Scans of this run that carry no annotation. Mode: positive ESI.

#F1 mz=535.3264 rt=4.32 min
95.0844; 16
111.0442; 17
135.1173; 19
177.0891; 18
183.1371; 16
193.1143; 18
201.1329; 18
210.1250; 17
215.1400; 18
251.0295; 17
261.0830; 18
275.1955; 17
307.1974; 17
335.1519; 17
337.0943; 17
343.2306; 19
359.2396; 20
427.2459; 26
515.2777; 18
524.0713; 16
533.3077; 48
535.3208; 100

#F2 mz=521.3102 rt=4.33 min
99.0792; 25
105.0704; 32
109.0887; 34
131.0852; 28
139.1118; 30
141.0930; 28
166.1231; 28
173.0968; 28
215.1926; 34
227.1288; 28
266.1107; 28
277.1514; 28
306.1633; 29
308.6669; 26
341.2165; 26
364.1924; 37
371.1383; 28
387.2346; 39
450.3125; 29
467.2402; 28
519.3133; 92
521.3105; 100

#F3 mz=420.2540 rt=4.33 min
95.0844; 39
100.1107; 51
125.0981; 41
127.0747; 57
165.0878; 54
167.1051; 49
170.0865; 43
177.1341; 52
211.0884; 45
217.0839; 48
245.1412; 100
249.1124; 48
249.1494; 46
258.2110; 55
269.1308; 46
306.1738; 45
319.1152; 58
369.2072; 45
377.2273; 41
403.2101; 42
403.2701; 57
405.2437; 80

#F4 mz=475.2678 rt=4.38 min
125.1007; 44
133.1017; 44
137.0446; 48
138.0662; 40
163.1093; 47
219.0661; 49
227.1218; 53
227.1628; 42
230.1621; 41
233.0626; 45
245.1387; 47
249.1462; 60
268.1679; 78
271.1700; 92
277.2078; 49
335.2321; 47
356.2176; 55
396.2292; 70
439.2929; 44
441.5194; 41
473.2817; 60
475.2684; 100

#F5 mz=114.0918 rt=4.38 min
114.0335; 24
114.0909; 100
114.1122; 18

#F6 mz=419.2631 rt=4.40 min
118.0797; 64
125.1003; 58
126.1082; 56
135.1175; 59
165.0890; 53
181.0557; 69
185.1215; 63
195.1364; 100
205.1523; 61
217.0871; 61
227.1288; 69
240.0369; 68
245.1352; 68
247.1251; 75
261.1381; 54
323.1432; 56
355.2301; 54
385.2299; 80
400.2617; 85
401.2552; 63
402.2260; 56
417.2216; 88

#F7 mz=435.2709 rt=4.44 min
105.0690; 10
112.0831; 12
127.1185; 10
165.1284; 13
173.1384; 10
203.0661; 11
206.0825; 10
210.9857; 12
221.0834; 10
227.1330; 15
271.1694; 11
277.1807; 10
279.1636; 13
305.1670; 10
335.2242; 11
399.2350; 14
407.1523; 10
416.2520; 10
419.2746; 14
433.2216; 14
433.2529; 33
435.2704; 100

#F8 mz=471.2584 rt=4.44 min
138.1033; 30
141.0963; 29
163.1129; 31
173.1489; 29
175.1146; 32
175.1541; 27
180.0853; 41
183.1158; 35
201.1466; 29
213.1143; 28
217.1246; 33
219.1806; 27
227.0243; 28
227.1276; 32
233.0864; 30
245.1364; 44
277.1774; 27
285.1850; 27
302.1444; 30
366.1782; 40
423.1714; 30
471.2622; 100

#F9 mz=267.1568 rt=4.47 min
91.0460; 22
97.0653; 20
99.0452; 20
113.0972; 19
123.0425; 18
149.1245; 18
153.0927; 16
155.0728; 16
155.1447; 21
165.0513; 14
167.0324; 23
192.1020; 26
193.1246; 22
195.0612; 17
197.1248; 20
209.1122; 22
213.1343; 15
231.1405; 18
250.1175; 17
251.1264; 18
258.1077; 19
267.1552; 100

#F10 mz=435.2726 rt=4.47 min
109.1007; 26
131.0893; 17
162.9651; 19
185.1633; 21
189.1627; 17
195.1057; 20
229.1395; 18
233.1377; 18
262.1805; 22
263.0648; 17
277.1452; 21
279.1199; 18
291.1512; 17
321.1507; 21
327.1275; 18
330.1492; 21
357.2205; 22
369.1523; 17
398.2360; 18
417.2596; 18
433.2564; 54
435.2693; 100

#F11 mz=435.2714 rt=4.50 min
97.0637; 5
99.0435; 5
119.0880; 5
137.0968; 4
153.0883; 5
177.1368; 5
187.0957; 5
220.1019; 4
221.1530; 5
229.1228; 5
229.1451; 5
230.1712; 6
242.1331; 5
243.1040; 4
279.1209; 5
307.2131; 6
330.1649; 4
375.2702; 6
399.2231; 5
417.2606; 5
433.2492; 17
435.2708; 100

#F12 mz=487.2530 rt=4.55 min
99.0198; 14
109.1012; 13
125.0977; 28
151.1142; 13
161.0995; 18
171.0994; 19
179.1063; 21
189.1144; 17
227.1288; 100
228.1285; 18
245.1366; 33
246.1430; 13
253.1404; 17
259.1400; 15
297.1603; 19
299.1488; 26
389.2084; 13
452.3816; 13
469.2408; 68
470.2451; 21
471.2467; 21
485.2859; 19

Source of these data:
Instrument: maXis
Method: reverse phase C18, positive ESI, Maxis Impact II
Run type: blank
Study: Lululemon clothes study
Tags: clothes, beauty
